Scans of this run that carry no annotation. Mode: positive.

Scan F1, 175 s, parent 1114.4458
BEGIN PEAKS
147.0441;100,
177.0547;46,
162.0550;44,
204.1021;33,
190.0499;18,
145.0304;13,
146.0601;12,
119.0492;11,
207.0656;11,
148.0477;10,
208.0641;9,
109.0287;7,
178.0580;7,
1114.4381;6,
203.1211;5,
127.0405;5,
316.0864;5,
91.0553;5,
81.0344;4,
205.1085;4,
292.2065;3,
175.0414;3,
776.3442;3,
218.1201;3,
612.2943;3,
192.0675;3,
174.0573;2,
630.3093;2
END PEAKS

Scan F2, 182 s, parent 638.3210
BEGIN PEAKS
330.1443;100,
146.0601;77,
162.0550;69,
207.0650;61,
177.0546;37,
157.0971;35,
147.0441;30,
175.0387;28,
259.1445;25,
86.0964;23,
190.0501;23,
331.1475;22,
196.0969;20,
286.1548;17,
231.1499;16,
275.1389;13,
204.1046;13,
120.0820;13,
145.0303;11,
312.1383;11,
109.0298;11,
208.0659;11,
127.0403;10,
438.2489;9,
137.0725;9,
119.0502;9,
185.0940;9,
136.0770;8
END PEAKS

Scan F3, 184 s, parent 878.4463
BEGIN PEAKS
162.0549;100,
177.0547;53,
146.0601;39,
190.0499;35,
234.1123;23,
147.0442;23,
204.1023;17,
208.0638;16,
109.0285;15,
145.0301;15,
174.0549;14,
207.0650;14,
468.2483;13,
231.1375;13,
860.4330;13,
192.0660;9,
213.1274;9,
861.4449;8,
163.0588;7,
292.2018;7,
127.0390;7,
178.0603;6,
316.0871;6,
175.0415;5,
235.1191;5,
322.2178;5,
334.0967;5,
81.0343;4
END PEAKS

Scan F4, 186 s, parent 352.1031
BEGIN PEAKS
162.0550;100,
190.0499;22,
208.0605;12,
163.0583;11,
230.1400;8,
177.0571;6,
109.0297;5,
147.0458;5,
127.0407;4,
81.0344;4,
192.0810;4,
191.0558;3,
97.0293;2,
85.0291;2,
213.1290;2,
134.0615;1,
262.0741;1,
145.0297;1,
191.0721;1,
120.0818;1,
198.1150;1
END PEAKS

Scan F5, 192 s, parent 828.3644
BEGIN PEAKS
463.1842;100,
162.0551;54,
147.0443;52,
177.0547;33,
464.1854;32,
146.0602;26,
207.0686;21,
204.1050;20,
190.0500;20,
109.0288;12,
175.0414;11,
174.0577;9,
119.0504;9,
145.0302;9,
127.0404;8,
213.1305;7,
208.0625;6,
163.0602;4,
231.1415;4,
204.0844;3,
274.1955;3,
192.0676;3,
85.0293;3,
140.0694;3,
145.0519;3,
178.0598;2,
133.1021;2,
477.2023;2
END PEAKS

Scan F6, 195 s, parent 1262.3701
BEGIN PEAKS
162.0551;100,
146.0601;48,
190.0499;38,
207.0654;38,
208.0645;18,
174.0551;16,
109.0285;15,
177.0548;13,
175.0391;12,
127.0405;12,
316.0816;12,
163.0585;9,
192.0664;8,
334.0979;6,
147.0445;6,
81.0337;5,
352.1101;5,
270.0765;5,
119.0506;4,
300.0926;4,
107.0503;4,
315.0904;4,
297.0802;4,
318.1023;3,
145.0301;3,
447.3558;3,
298.0756;3,
147.0649;2
END PEAKS

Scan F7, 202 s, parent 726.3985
BEGIN PEAKS
147.0442;100,
204.1022;37,
726.3971;33,
148.0478;10,
177.0545;9,
292.2009;9,
119.0493;8,
203.1180;7,
162.0550;7,
438.2390;6,
580.3600;5,
274.1911;5,
205.1053;5,
146.0603;4,
218.1192;4,
187.1106;3,
275.1792;3,
207.0678;3,
91.0552;3,
581.3737;3,
109.0293;2,
145.0298;2,
190.0522;2,
213.1292;2,
215.1048;1,
81.0342;1,
709.3779;1,
174.0570;1
END PEAKS

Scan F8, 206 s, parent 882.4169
BEGIN PEAKS
882.4152;100,
490.2312;78,
491.2344;24,
162.0549;14,
177.0548;12,
146.0601;8,
314.1830;7,
207.0652;6,
109.0286;6,
190.0498;5,
145.0282;4,
147.0456;4,
175.0414;3,
595.1558;3,
127.0404;3,
490.1296;3,
174.0573;2,
199.0392;2,
488.2216;2,
208.0625;2,
213.1301;1,
492.2437;1,
315.1903;1,
81.0343;1,
323.0948;1,
163.0600;1,
447.3506;1,
324.0983;1
END PEAKS

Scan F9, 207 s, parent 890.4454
BEGIN PEAKS
177.0547;100,
213.1275;68,
234.1125;54,
498.2598;30,
322.2126;30,
145.0285;28,
872.4325;27,
162.0551;17,
873.4349;16,
146.0602;16,
214.1307;12,
178.0584;10,
499.2625;9,
305.1913;8,
304.2011;8,
233.1282;8,
874.4459;7,
207.0652;6,
323.2164;6,
235.1158;6,
174.0577;6,
190.0500;6,
231.1385;5,
127.0405;5,
357.1707;5,
147.0441;5,
248.1321;4,
251.1437;4
END PEAKS

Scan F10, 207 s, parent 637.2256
BEGIN PEAKS
637.2238;100,
440.1437;28,
177.0573;12,
441.1560;10,
162.0572;7,
86.0975;7,
146.0618;7,
147.0453;6,
211.1466;4,
425.1220;4,
207.0675;3,
204.1039;3,
239.1416;3,
450.2148;2,
145.0298;2,
192.0669;2,
469.2209;2,
190.9957;2,
213.1310;2,
231.1451;2,
187.1469;1,
89.9423;1
END PEAKS

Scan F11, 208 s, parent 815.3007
BEGIN PEAKS
815.2996;100,
477.1995;83,
478.2026;27,
162.0549;24,
207.0654;23,
146.0620;18,
177.0546;16,
147.0444;13,
175.0389;11,
190.0527;8,
204.1050;6,
109.0296;6,
174.0572;5,
213.1290;4,
477.1347;3,
127.0397;3,
215.1461;3,
475.1891;3,
145.0297;2,
163.0603;2,
462.1816;2,
119.0499;2,
184.0760;2,
479.2119;2,
81.0342;2,
131.0501;2,
208.0635;2,
147.0641;2
END PEAKS

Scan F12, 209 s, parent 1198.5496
BEGIN PEAKS
147.0441;100,
213.1274;56,
177.0546;50,
162.0551;47,
204.1020;40,
207.0651;34,
146.0600;23,
190.0499;17,
145.0285;16,
175.0416;14,
119.0492;13,
109.0284;11,
174.0574;10,
214.1309;10,
148.0477;9,
234.1123;8,
91.0552;7,
208.0652;7,
178.0606;7,
203.1210;6,
1180.5381;5,
192.0683;5,
205.1084;5,
127.0408;5,
218.1215;5,
107.0504;5,
316.0855;4,
447.3557;4
END PEAKS

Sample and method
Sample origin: Zea mays
Acquired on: Q-Exactive
Preparation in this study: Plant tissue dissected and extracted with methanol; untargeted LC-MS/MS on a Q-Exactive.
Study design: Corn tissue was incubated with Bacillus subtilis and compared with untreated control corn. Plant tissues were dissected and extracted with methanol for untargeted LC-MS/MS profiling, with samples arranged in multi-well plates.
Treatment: untreated control
Extract: methanol
Material: corn plant tissue
Dataset: Corn-Bacillus Interaction V
Tags: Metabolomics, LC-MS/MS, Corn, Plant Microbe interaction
